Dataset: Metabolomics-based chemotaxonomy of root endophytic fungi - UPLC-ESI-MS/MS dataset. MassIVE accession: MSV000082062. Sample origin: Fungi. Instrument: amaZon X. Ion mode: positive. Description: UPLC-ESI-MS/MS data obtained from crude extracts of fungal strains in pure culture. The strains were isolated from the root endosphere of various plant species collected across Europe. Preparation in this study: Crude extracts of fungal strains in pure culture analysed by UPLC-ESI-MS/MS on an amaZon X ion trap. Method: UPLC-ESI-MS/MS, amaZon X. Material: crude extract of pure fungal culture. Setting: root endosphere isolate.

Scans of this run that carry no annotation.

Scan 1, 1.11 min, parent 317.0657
BEGIN PEAKS
299.112/2.0
298.992/5.8
297.961/2.7
290.175/2.7
289.881/2.6
289.005/23.1
286.975/6.0
275.975/15.2
274.982/100.0
270.955/3.0
178.053/3.0
END PEAKS

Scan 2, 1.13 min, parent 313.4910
BEGIN PEAKS
297.182/24.1
296.333/100.0
295.190/19.2
295.053/83.3
294.097/67.3
279.776/25.2
272.053/19.3
267.089/24.3
257.243/44.5
255.900/32.3
254.310/18.3
254.056/22.6
239.112/32.5
231.772/21.9
211.066/39.4
205.205/15.4
197.036/20.2
185.053/23.1
159.053/29.3
137.123/39.6
123.045/26.2
108.960/30.0
END PEAKS

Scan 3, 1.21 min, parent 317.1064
BEGIN PEAKS
300.146/2.7
299.246/2.5
298.962/11.9
298.068/2.5
293.834/2.2
290.016/3.8
289.049/16.5
287.965/2.1
286.962/11.5
275.978/17.6
274.986/100.0
271.003/5.7
171.944/2.5
END PEAKS

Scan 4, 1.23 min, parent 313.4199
BEGIN PEAKS
296.224/100.0
295.141/20.7
293.784/28.0
286.928/16.4
281.897/15.6
277.293/20.5
276.028/30.5
268.109/38.4
267.281/18.9
267.041/27.8
264.303/16.3
261.147/28.8
257.186/50.9
253.137/28.7
252.274/17.4
228.041/26.4
221.179/21.9
194.053/21.0
173.196/18.0
153.084/18.4
137.040/23.2
112.928/21.1
END PEAKS

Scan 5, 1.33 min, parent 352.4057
BEGIN PEAKS
336.069/3.0
335.057/17.4
334.079/100.0
333.061/2.8
332.059/2.2
328.991/2.7
317.997/5.7
317.010/97.4
316.014/87.2
306.102/3.4
298.941/7.3
289.000/9.5
288.043/18.5
285.077/4.4
279.012/2.7
276.963/3.2
275.001/26.2
273.995/22.1
272.013/2.3
267.897/2.2
261.959/2.0
249.928/2.4
END PEAKS

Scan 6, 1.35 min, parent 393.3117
BEGIN PEAKS
376.317/58.6
375.341/16.8
374.689/15.0
369.990/13.0
365.929/19.8
356.079/13.8
335.214/34.0
334.094/25.9
323.234/21.2
322.150/18.4
309.134/28.5
269.169/29.4
268.149/100.0
267.054/18.4
265.241/25.1
255.178/13.4
251.158/49.7
211.109/18.6
199.039/13.3
195.072/12.2
162.959/13.5
113.083/12.1
END PEAKS

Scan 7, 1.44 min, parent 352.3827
BEGIN PEAKS
337.184/11.9
336.052/9.1
335.401/6.2
335.059/31.1
334.273/6.6
334.022/97.5
333.045/8.2
332.000/7.1
316.972/52.9
316.010/100.0
315.249/4.4
310.990/3.9
306.124/3.9
304.875/6.5
298.988/4.4
288.014/20.7
285.027/5.0
277.979/4.0
274.970/18.9
274.028/21.4
272.038/4.1
215.014/5.7
END PEAKS

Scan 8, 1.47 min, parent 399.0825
BEGIN PEAKS
393.303/32.1
382.170/60.8
380.008/40.7
379.299/47.4
371.145/37.6
369.234/39.7
368.992/59.7
365.118/29.3
364.270/38.5
338.199/38.5
336.051/30.3
335.099/57.6
327.318/39.0
311.178/35.7
310.100/69.6
271.108/100.0
254.028/36.6
245.085/30.5
228.116/34.3
225.938/32.0
174.063/72.6
126.007/34.5
END PEAKS

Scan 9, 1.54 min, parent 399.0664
BEGIN PEAKS
394.115/44.1
382.963/23.8
382.173/34.4
379.947/47.5
379.126/29.1
375.118/23.8
363.232/19.2
355.185/20.8
339.050/25.7
310.089/64.9
309.789/28.3
307.037/21.0
280.119/28.9
277.022/19.0
271.094/100.0
268.121/19.6
262.991/21.1
218.022/22.2
195.053/23.6
154.928/18.2
129.897/23.1
129.119/19.1
END PEAKS

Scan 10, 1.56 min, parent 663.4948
BEGIN PEAKS
663.500/8.0
644.777/12.8
643.404/13.5
635.709/8.7
625.980/6.9
620.030/8.6
608.285/28.1
607.969/7.3
607.572/33.2
607.259/100.0
562.039/8.4
552.370/12.5
552.178/23.9
551.431/7.3
551.231/65.4
550.178/8.6
543.199/7.8
497.184/8.0
496.326/26.9
495.269/11.3
495.088/15.6
335.161/6.6
END PEAKS

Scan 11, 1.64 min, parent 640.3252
BEGIN PEAKS
622.176/41.3
621.917/20.3
620.797/13.0
612.403/17.1
605.170/17.1
603.923/27.1
602.830/13.0
594.941/16.7
593.802/24.4
592.902/15.1
592.715/13.7
548.874/15.4
533.556/14.3
529.148/16.3
527.334/23.2
502.125/15.0
400.470/13.9
373.897/21.6
310.081/13.7
215.148/13.8
196.072/100.0
186.053/14.7
END PEAKS

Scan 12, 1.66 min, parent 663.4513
BEGIN PEAKS
647.423/6.1
646.018/6.8
644.022/7.8
643.741/5.8
641.334/5.2
636.148/8.0
631.945/4.8
623.111/5.3
608.460/6.0
608.250/20.4
607.322/100.0
581.952/5.4
581.490/4.9
553.330/7.9
552.959/6.4
552.474/6.8
552.274/35.9
551.274/74.4
543.189/6.6
534.160/6.5
496.253/16.6
495.186/22.0
END PEAKS
